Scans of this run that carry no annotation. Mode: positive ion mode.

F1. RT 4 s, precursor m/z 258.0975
mass | Intensity
----- | -----
240.095 | 100
241.129 | 92
239.216 | 57
186.069 | 35
199.228 | 33
197.990 | 33
173.043 | 26
121.104 | 23
216.859 | 22
224.222 | 21
235.064 | 21
124.112 | 20
226.192 | 19
106.082 | 18
171.147 | 16
211.258 | 14
81.008 | 13
200.118 | 12
222.883 | 10
133.029 | 8
137.104 | 7
205.212 | 6

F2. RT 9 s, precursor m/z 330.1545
mass | Intensity
----- | -----
312.265 | 100
186.085 | 87
210.954 | 67
272.067 | 53
313.178 | 49
248.060 | 41
145.076 | 38
285.127 | 35
256.258 | 30
183.199 | 29
158.033 | 28
311.291 | 28
245.255 | 27
286.008 | 23
273.154 | 20
164.847 | 20
260.061 | 20
254.011 | 18
187.106 | 18
258.138 | 17
288.896 | 15
253.131 | 14

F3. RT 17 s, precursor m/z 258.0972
mass | Intensity
----- | -----
186.134 | 100
241.143 | 94
240.060 | 62
217.124 | 46
248.272 | 31
198.049 | 28
239.199 | 28
221.761 | 19
211.877 | 18
216.185 | 18
195.180 | 14
168.080 | 13
215.115 | 13
104.120 | 11
172.960 | 11
199.206 | 10
149.170 | 10
187.194 | 9
128.165 | 8
197.230 | 8
223.051 | 7
162.078 | 6

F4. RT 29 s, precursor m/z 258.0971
mass | Intensity
----- | -----
241.162 | 100
230.200 | 56
121.036 | 55
198.987 | 53
239.248 | 34
139.185 | 22
147.065 | 21
159.919 | 18
200.015 | 18
106.056 | 13
168.019 | 13
88.016 | 12
207.106 | 12
217.015 | 11
222.171 | 7

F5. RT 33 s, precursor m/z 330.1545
mass | Intensity
----- | -----
186.132 | 100
313.198 | 81
248.011 | 43
312.188 | 43
258.209 | 34
295.117 | 22
187.168 | 20
311.287 | 18
273.145 | 17
301.866 | 15
254.050 | 15
198.983 | 14
244.975 | 13
200.099 | 12
285.212 | 11
287.934 | 11
293.943 | 11
216.133 | 10
272.218 | 10
303.015 | 10
263.094 | 10
289.077 | 9

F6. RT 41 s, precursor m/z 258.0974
mass | Intensity
----- | -----
240.143 | 100
225.969 | 53
198.215 | 48
241.266 | 37
159.125 | 22
182.154 | 16
155.033 | 16
212.154 | 15
216.925 | 15
139.093 | 14
95.980 | 14
180.149 | 13
186.101 | 13
145.991 | 11
234.885 | 10
141.029 | 10
199.025 | 9
233.946 | 9
217.946 | 8
213.986 | 8
137.048 | 8
168.041 | 7

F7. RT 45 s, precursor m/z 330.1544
mass | Intensity
----- | -----
186.087 | 100
312.269 | 57
244.974 | 42
313.285 | 31
269.992 | 27
248.092 | 24
145.080 | 17
294.227 | 17
289.031 | 15
211.115 | 14
213.119 | 13
250.906 | 13
239.101 | 12
287.974 | 11
252.950 | 11
269.282 | 10
225.032 | 9
266.782 | 8
198.251 | 8
212.124 | 8
136.037 | 8
155.186 | 8

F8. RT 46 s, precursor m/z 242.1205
mass | Intensity
----- | -----
224.251 | 100
182.115 | 59
225.241 | 25
197.141 | 23
182.995 | 20
196.147 | 19
163.955 | 13
200.084 | 13
211.967 | 12
197.901 | 12
184.010 | 10
223.083 | 10
212.936 | 9
153.970 | 9
214.752 | 8
127.067 | 8
213.982 | 7
201.102 | 7
206.082 | 7
159.044 | 7
140.053 | 6
57.016 | 6

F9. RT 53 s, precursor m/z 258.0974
mass | Intensity
----- | -----
240.121 | 100
241.123 | 100
216.979 | 52
215.204 | 37
196.951 | 36
248.257 | 32
175.155 | 29
104.141 | 25
249.733 | 23
201.109 | 23
202.250 | 16
186.170 | 16
138.151 | 15
211.264 | 12
235.018 | 10
222.262 | 10
226.239 | 10
152.045 | 10
147.173 | 8
184.083 | 7
229.839 | 7
133.939 | 6

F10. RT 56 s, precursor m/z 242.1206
mass | Intensity
----- | -----
224.213 | 100
182.040 | 90
225.269 | 80
200.819 | 36
127.161 | 32
196.116 | 31
223.229 | 30
198.003 | 28
184.049 | 23
183.056 | 19
207.211 | 9
107.044 | 8
155.974 | 7
157.149 | 7
134.904 | 7
163.118 | 7
196.782 | 6
179.047 | 4
151.054 | 4
102.132 | 4
85.089 | 3

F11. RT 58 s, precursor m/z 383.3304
mass | Intensity
----- | -----
365.232 | 100
247.248 | 23
323.124 | 20
157.081 | 15
145.089 | 12
253.285 | 11
285.199 | 10
163.203 | 9
271.292 | 9
366.171 | 9
199.252 | 8
241.148 | 7
175.067 | 6
325.294 | 6
173.207 | 6
81.027 | 6
213.181 | 6
342.016 | 5
239.233 | 5
252.083 | 5
177.169 | 5
257.251 | 5

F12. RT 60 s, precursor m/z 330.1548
mass | Intensity
----- | -----
330.159 | 100
312.270 | 18
186.138 | 16
313.226 | 11
248.075 | 9
269.987 | 7
244.910 | 6
258.170 | 5
272.213 | 5
254.166 | 4
145.114 | 4
284.261 | 3
288.976 | 3
193.001 | 3
270.933 | 3
252.103 | 3
72.887 | 2
138.086 | 2
197.254 | 2
302.137 | 2
157.164 | 2
181.186 | 2

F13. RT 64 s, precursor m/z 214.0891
mass | Intensity
----- | -----
195.978 | 100
197.200 | 75
182.227 | 26
88.126 | 19
125.045 | 11
157.183 | 7
172.027 | 5
186.119 | 5

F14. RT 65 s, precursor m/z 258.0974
mass | Intensity
----- | -----
241.150 | 100
240.266 | 71
216.972 | 56
137.995 | 29
161.123 | 29
186.163 | 26
170.993 | 19
199.076 | 16
106.016 | 14
212.194 | 14
145.064 | 13
152.175 | 11
202.097 | 9
176.174 | 7
198.085 | 7
216.120 | 7
144.123 | 6
173.046 | 5
196.106 | 5
159.067 | 4
199.776 | 3
215.167 | 3

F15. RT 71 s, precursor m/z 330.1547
mass | Intensity
----- | -----
312.236 | 100
186.028 | 77
313.183 | 75
269.945 | 61
210.924 | 59
288.169 | 39
267.261 | 34
183.195 | 29
213.104 | 27
232.067 | 25
252.989 | 25
284.264 | 22
295.078 | 20
238.224 | 19
311.147 | 19
283.002 | 18
245.033 | 18
165.161 | 17
249.091 | 17
223.233 | 16
273.197 | 16
272.096 | 15

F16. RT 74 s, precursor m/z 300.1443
mass | Intensity
----- | -----
283.335 | 100
282.239 | 94
237.982 | 24
258.893 | 22
226.245 | 17
240.076 | 16
271.080 | 15
264.288 | 13
241.116 | 13
199.122 | 12
135.126 | 11
179.831 | 9
257.286 | 9
156.951 | 9
253.302 | 8
168.065 | 7
281.330 | 7
273.924 | 7
90.100 | 6
200.143 | 5
190.034 | 4

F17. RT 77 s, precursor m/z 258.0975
mass | Intensity
----- | -----
240.092 | 100
241.102 | 40
216.948 | 28
215.256 | 24
186.080 | 22
198.218 | 13
220.173 | 12
216.209 | 11
56.995 | 11
122.048 | 11
167.944 | 10
230.846 | 9
212.986 | 8
175.111 | 8
212.139 | 6
222.004 | 6
104.123 | 4
172.118 | 4
197.173 | 3

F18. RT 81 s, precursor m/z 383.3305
mass | Intensity
----- | -----
365.266 | 100
247.253 | 16
157.169 | 14
323.050 | 14
271.329 | 8
295.208 | 8
161.091 | 7
309.371 | 6
301.086 | 6
239.148 | 6
323.884 | 6
175.065 | 6
285.163 | 6
341.249 | 5
213.169 | 5
245.300 | 5
366.388 | 5
255.196 | 5
171.059 | 5
217.278 | 4
241.288 | 4
324.989 | 4

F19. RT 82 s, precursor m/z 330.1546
mass | Intensity
----- | -----
330.152 | 100
186.054 | 15
312.246 | 15
287.906 | 8
245.010 | 8
248.012 | 8
248.910 | 8
145.084 | 8
313.177 | 8
270.068 | 7
254.067 | 6
187.013 | 5
311.261 | 4
270.956 | 3
244.147 | 3
217.189 | 3
321.201 | 3
109.975 | 3
272.156 | 3
72.995 | 3
259.309 | 3
165.012 | 2

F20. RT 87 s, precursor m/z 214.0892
mass | Intensity
----- | -----
196.194 | 100
157.118 | 30
114.096 | 19
197.216 | 19
173.089 | 15
155.147 | 13
115.997 | 8
195.159 | 7
153.978 | 7
58.904 | 5
125.102 | 3

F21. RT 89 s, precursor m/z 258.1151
mass | Intensity
----- | -----
258.115 | 100
241.097 | 60
240.256 | 37
216.850 | 24
197.913 | 18
213.978 | 10
161.145 | 10
199.957 | 8
58.938 | 8
194.234 | 6
201.838 | 5
171.216 | 5
229.235 | 4
183.214 | 4
182.126 | 4
226.126 | 4
81.054 | 3
178.182 | 3
175.200 | 3
234.939 | 3
165.021 | 3
196.147 | 2

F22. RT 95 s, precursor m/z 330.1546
mass | Intensity
----- | -----
330.154 | 100
186.019 | 18
312.291 | 18
270.027 | 13
313.172 | 12
288.052 | 10
311.226 | 8
272.257 | 8
187.112 | 8
248.040 | 7
145.191 | 6
289.218 | 5
258.212 | 5
284.238 | 5
295.253 | 3
268.161 | 3
241.174 | 3
167.193 | 3
244.845 | 3
182.187 | 2
287.052 | 2
139.184 | 2

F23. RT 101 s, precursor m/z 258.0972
mass | Intensity
----- | -----
240.037 | 100
197.869 | 63
241.137 | 55
223.244 | 26
248.943 | 19
215.035 | 14
140.175 | 12
72.094 | 9
200.029 | 9
173.002 | 9
101.097 | 8
211.250 | 8
213.013 | 8
229.040 | 7
103.009 | 6
225.117 | 6
198.869 | 4
183.073 | 4
81.077 | 4
228.060 | 3
143.081 | 3
151.121 | 3

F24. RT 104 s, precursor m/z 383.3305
mass | Intensity
----- | -----
365.236 | 100
247.218 | 35
157.146 | 21
325.083 | 20
175.144 | 13
163.179 | 12
271.229 | 11
323.056 | 10
341.038 | 9
257.262 | 9
366.340 | 9
253.165 | 9
185.223 | 8
251.126 | 8
353.380 | 7
252.255 | 6
123.113 | 6
217.209 | 6
281.241 | 5
339.121 | 5
241.102 | 5
225.218 | 5

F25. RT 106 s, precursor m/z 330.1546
mass | Intensity
----- | -----
313.173 | 100
312.191 | 76
186.109 | 61
272.220 | 60
269.987 | 38
249.105 | 36
311.247 | 32
254.111 | 32
188.157 | 27
273.243 | 26
187.185 | 24
288.285 | 18
211.137 | 16
267.053 | 16
200.141 | 16
248.097 | 14
225.266 | 13
252.122 | 11
195.075 | 10
287.113 | 10
222.055 | 10
177.964 | 10

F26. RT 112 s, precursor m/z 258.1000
mass | Intensity
----- | -----
241.235 | 100
240.102 | 73
197.953 | 38
239.177 | 30
217.000 | 24
200.039 | 23
215.034 | 23
214.273 | 20
226.266 | 17
147.179 | 17
186.232 | 16
223.257 | 15
187.206 | 10
184.080 | 9
215.827 | 7
182.018 | 6
202.048 | 3
155.194 | 3
199.042 | 3

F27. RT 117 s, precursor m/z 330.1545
mass | Intensity
----- | -----
186.162 | 100
313.049 | 74
312.275 | 57
248.050 | 47
311.088 | 45
269.820 | 30
245.196 | 25
145.127 | 24
306.943 | 21
258.075 | 20
72.982 | 19
253.976 | 19
271.047 | 17
259.116 | 17
272.141 | 16
252.140 | 16
287.073 | 16
242.231 | 15
265.158 | 13
162.159 | 12
110.972 | 12
286.061 | 12

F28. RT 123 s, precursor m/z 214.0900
mass | Intensity
----- | -----
197.200 | 100
173.036 | 86
185.223 | 51
138.117 | 16
196.116 | 15
146.162 | 12
154.165 | 11

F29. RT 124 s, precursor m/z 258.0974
mass | Intensity
----- | -----
241.099 | 100
240.221 | 73
216.915 | 23
175.094 | 21
239.210 | 20
197.038 | 19
229.277 | 17
113.151 | 16
112.115 | 16
184.179 | 15
214.166 | 15
172.844 | 13
149.133 | 12
212.011 | 10
202.119 | 10
200.142 | 7
225.945 | 6
165.131 | 5
201.211 | 5
129.010 | 5
161.207 | 5
195.247 | 4

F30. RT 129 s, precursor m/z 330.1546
mass | Intensity
----- | -----
186.151 | 100
313.221 | 98
312.173 | 77
165.007 | 27
266.998 | 26
285.159 | 23
270.159 | 21
244.931 | 21
287.102 | 20
145.119 | 19
267.991 | 18
288.998 | 17
254.103 | 17
248.080 | 15
181.059 | 14
258.097 | 14
211.127 | 13
255.068 | 12
272.291 | 12
303.034 | 11
272.980 | 11
295.309 | 10

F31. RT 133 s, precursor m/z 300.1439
mass | Intensity
----- | -----
283.157 | 100
282.293 | 32
171.141 | 10
258.266 | 10
254.076 | 7
264.242 | 7
281.182 | 6
255.238 | 6
239.898 | 6
130.106 | 5
272.249 | 5
225.256 | 5
273.117 | 4
243.120 | 4
168.196 | 3
220.171 | 3
259.031 | 3
143.089 | 3
268.150 | 3
257.042 | 3
106.102 | 3
154.129 | 3

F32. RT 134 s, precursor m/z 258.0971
mass | Intensity
----- | -----
240.236 | 100
241.179 | 99
104.096 | 65
239.151 | 60
216.805 | 44
186.035 | 35
201.013 | 28
199.095 | 24
225.071 | 22
216.019 | 17
186.935 | 16
198.151 | 16
88.005 | 15
60.002 | 14
142.983 | 14
145.124 | 12
114.091 | 11
213.257 | 10
119.022 | 9
129.153 | 9
152.177 | 9
202.095 | 9

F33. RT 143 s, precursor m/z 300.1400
mass | Intensity
----- | -----
283.136 | 100
282.163 | 21
241.179 | 7
139.101 | 4
254.159 | 4
240.147 | 3
242.264 | 3
264.038 | 2
168.038 | 2
256.102 | 2

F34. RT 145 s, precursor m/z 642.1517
mass | Intensity
----- | -----
624.308 | 100
633.829 | 61
625.167 | 51
584.378 | 43
628.225 | 32
582.408 | 26
607.466 | 23
630.208 | 22
613.398 | 22
606.118 | 18
610.345 | 18
568.428 | 18
492.223 | 17
592.236 | 16
397.257 | 14
598.116 | 12
623.306 | 12
481.313 | 11
493.434 | 11
542.610 | 11
405.921 | 11
614.261 | 10

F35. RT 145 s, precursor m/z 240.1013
mass | Intensity
----- | -----
133.061 | 100
177.123 | 32
134.075 | 26
195.188 | 19
178.142 | 11
221.156 | 11
222.135 | 9
151.094 | 8
152.177 | 3
181.147 | 2
223.159 | 2

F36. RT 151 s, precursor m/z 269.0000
mass | Intensity
----- | -----
104.992 | 100
210.052 | 33
186.995 | 31
182.057 | 14

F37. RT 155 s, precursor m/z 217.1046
mass | Intensity
----- | -----
173.061 | 100
199.179 | 75
155.079 | 48
189.082 | 36
198.132 | 32
176.165 | 21
132.098 | 20
133.045 | 20
185.153 | 18
143.088 | 15
147.170 | 14
111.027 | 9
129.149 | 9
200.105 | 7
130.098 | 6
175.137 | 6
137.091 | 6
142.068 | 6
159.205 | 6
158.042 | 5
145.012 | 5
167.178 | 4

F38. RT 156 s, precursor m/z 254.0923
mass | Intensity
----- | -----
195.149 | 100
236.165 | 97
172.057 | 79
235.261 | 48
237.164 | 36
218.229 | 23
194.179 | 17
209.107 | 16
211.205 | 13
196.131 | 13
89.125 | 12
222.204 | 12
129.039 | 11
216.234 | 11
210.172 | 9
171.090 | 9
139.062 | 8
132.090 | 8
226.115 | 7
183.169 | 7
137.076 | 6
134.157 | 6

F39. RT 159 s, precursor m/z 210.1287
mass | Intensity
----- | -----
192.096 | 100
193.102 | 48
191.089 | 29
150.085 | 16
151.091 | 7
149.079 | 5
164.123 | 3
163.117 | 3
193.133 | 3
148.106 | 2
136.106 | 2

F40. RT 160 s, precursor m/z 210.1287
mass | Intensity
----- | -----
192.093 | 100
193.074 | 53
191.093 | 28

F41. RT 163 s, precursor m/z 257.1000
mass | Intensity
----- | -----
159.045 | 100
238.996 | 41
225.158 | 18
117.142 | 13
183.204 | 9
199.181 | 6
197.179 | 6
126.943 | 5
229.155 | 5
151.132 | 5
215.169 | 5
215.998 | 5
131.071 | 4
174.834 | 4
187.127 | 4
239.939 | 4
165.214 | 4
143.123 | 4
135.169 | 3
213.025 | 3
167.138 | 3
196.089 | 3

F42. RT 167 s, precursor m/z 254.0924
mass | Intensity
----- | -----
236.243 | 100
195.214 | 30
237.129 | 28
222.168 | 23
216.125 | 20
172.152 | 15
218.188 | 15
128.895 | 11
133.032 | 10
132.113 | 10
165.067 | 9
208.263 | 9
148.984 | 9
159.201 | 9
184.053 | 8
170.218 | 7
166.147 | 7
207.198 | 6
225.235 | 6
134.178 | 6
212.036 | 5
151.119 | 5

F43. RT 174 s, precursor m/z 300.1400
mass | Intensity
----- | -----
283.070 | 100
241.187 | 21
259.207 | 11
282.220 | 11
203.142 | 6
277.149 | 5
132.144 | 4
240.118 | 2

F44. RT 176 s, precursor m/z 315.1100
mass | Intensity
----- | -----
255.160 | 100
283.075 | 67
297.135 | 22
256.121 | 16
85.049 | 16
153.093 | 8
274.209 | 8
298.173 | 5
287.194 | 4
154.127 | 3
269.185 | 2
171.200 | 2

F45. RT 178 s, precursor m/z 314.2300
mass | Intensity
----- | -----
255.137 | 100
85.068 | 18
153.094 | 9
296.173 | 4
297.156 | 3
254.120 | 3
135.148 | 2

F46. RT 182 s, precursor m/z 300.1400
mass | Intensity
----- | -----
283.062 | 100
259.139 | 14
282.110 | 9
255.224 | 4
240.166 | 4
211.221 | 3
254.315 | 3
241.003 | 3
228.057 | 3
277.082 | 2
283.756 | 2
268.331 | 2
263.938 | 2

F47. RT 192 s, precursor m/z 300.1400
mass | Intensity
----- | -----
283.068 | 100
282.208 | 19
172.192 | 8
241.143 | 7
240.184 | 4
254.218 | 3
259.062 | 3
256.127 | 3
258.166 | 2
272.169 | 2
114.075 | 2

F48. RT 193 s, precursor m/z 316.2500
mass | Intensity
----- | -----
257.175 | 100
85.097 | 18
216.120 | 9
155.098 | 9
256.171 | 6
298.114 | 4

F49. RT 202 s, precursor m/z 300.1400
mass | Intensity
----- | -----
283.107 | 100
282.091 | 27
169.206 | 9
259.044 | 8
255.276 | 7
240.127 | 5
268.094 | 3
182.985 | 3
168.126 | 3
241.268 | 2
216.094 | 2
258.002 | 2

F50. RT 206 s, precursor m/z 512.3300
mass | Intensity
----- | -----
184.073 | 100
512.334 | 44
104.107 | 23
494.324 | 9

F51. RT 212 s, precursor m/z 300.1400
mass | Intensity
----- | -----
283.235 | 100
282.241 | 36
255.188 | 24
258.929 | 19
258.115 | 13
256.239 | 6
132.109 | 6
170.101 | 5
217.214 | 4
277.163 | 4
240.234 | 4
254.311 | 4
268.252 | 4
200.151 | 4
183.095 | 4
265.268 | 4
212.111 | 4
169.129 | 4
149.083 | 4
249.742 | 3
215.032 | 3
228.082 | 3

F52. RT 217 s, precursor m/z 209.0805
mass | Intensity
----- | -----
149.045 | 100
191.004 | 78
167.037 | 51
189.821 | 3
192.036 | 2

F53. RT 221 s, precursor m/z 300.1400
mass | Intensity
----- | -----
283.060 | 100
282.298 | 52
254.243 | 9
242.095 | 9
257.134 | 7
225.076 | 7
272.019 | 7
255.265 | 7
259.053 | 7
124.112 | 6
207.222 | 5
155.127 | 4
256.036 | 4
125.167 | 4
199.046 | 4
107.007 | 4
195.005 | 3
146.085 | 3
109.045 | 3
243.170 | 3
241.222 | 3
113.036 | 3

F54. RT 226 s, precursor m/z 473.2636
mass | Intensity
----- | -----
455.198 | 100
437.158 | 67
415.105 | 42
456.254 | 33
391.149 | 30
413.049 | 24
414.015 | 18
427.284 | 12
417.303 | 11
392.064 | 10
321.134 | 10
357.202 | 10
429.083 | 9
341.240 | 8
431.958 | 8
382.439 | 8
293.121 | 7
283.272 | 7
437.817 | 7
339.131 | 7
268.082 | 7
143.164 | 7

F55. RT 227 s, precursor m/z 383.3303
mass | Intensity
----- | -----
365.247 | 100
366.363 | 33
247.239 | 18
323.035 | 17
157.094 | 17
327.147 | 15
325.295 | 13
253.309 | 10
271.313 | 9
295.184 | 8
299.235 | 8
213.124 | 7
239.179 | 7
123.053 | 7
283.249 | 6
175.165 | 6
285.055 | 6
339.413 | 6
257.232 | 5
273.140 | 5
135.180 | 5
313.211 | 5

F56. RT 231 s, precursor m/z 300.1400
mass | Intensity
----- | -----
283.126 | 100
282.187 | 18
258.965 | 6
258.139 | 4
265.165 | 4
240.061 | 4
224.124 | 3
221.152 | 3
100.069 | 2
119.154 | 2
213.046 | 2

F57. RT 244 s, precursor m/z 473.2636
mass | Intensity
----- | -----
415.074 | 100
455.363 | 96
437.082 | 51
412.871 | 46
454.556 | 45
357.142 | 41
429.095 | 25
417.390 | 19
430.337 | 18
371.129 | 17
441.388 | 15
320.971 | 14
434.929 | 13
411.195 | 13
464.814 | 12
456.232 | 12
457.053 | 12
399.087 | 12
327.041 | 11
301.313 | 11
202.781 | 10
385.347 | 8

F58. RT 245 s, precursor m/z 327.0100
mass | Intensity
----- | -----
327.012 | 100
251.011 | 30
116.003 | 19
309.184 | 19
267.036 | 17
133.136 | 10
308.257 | 9
253.199 | 7
175.066 | 5
87.946 | 5
194.119 | 5
295.223 | 4
283.266 | 4
281.253 | 4
298.054 | 3
268.865 | 3
265.272 | 3
291.106 | 3
217.211 | 3
177.216 | 3
185.222 | 3
285.353 | 2

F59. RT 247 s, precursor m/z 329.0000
mass | Intensity
----- | -----
252.938 | 100
311.181 | 91
116.069 | 66
251.055 | 51
269.209 | 36
283.247 | 19
310.286 | 18
255.134 | 17
247.007 | 14
293.145 | 14
312.088 | 14
175.012 | 13
300.093 | 13
134.121 | 12
271.048 | 11
245.247 | 11
270.159 | 10
254.049 | 10
217.164 | 9
117.082 | 9
229.107 | 8
272.054 | 8

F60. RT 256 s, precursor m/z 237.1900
mass | Intensity
----- | -----
86.160 | 100
87.122 | 57

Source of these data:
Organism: Homo sapiens
Acquired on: LTQ Velos ETD
Preparation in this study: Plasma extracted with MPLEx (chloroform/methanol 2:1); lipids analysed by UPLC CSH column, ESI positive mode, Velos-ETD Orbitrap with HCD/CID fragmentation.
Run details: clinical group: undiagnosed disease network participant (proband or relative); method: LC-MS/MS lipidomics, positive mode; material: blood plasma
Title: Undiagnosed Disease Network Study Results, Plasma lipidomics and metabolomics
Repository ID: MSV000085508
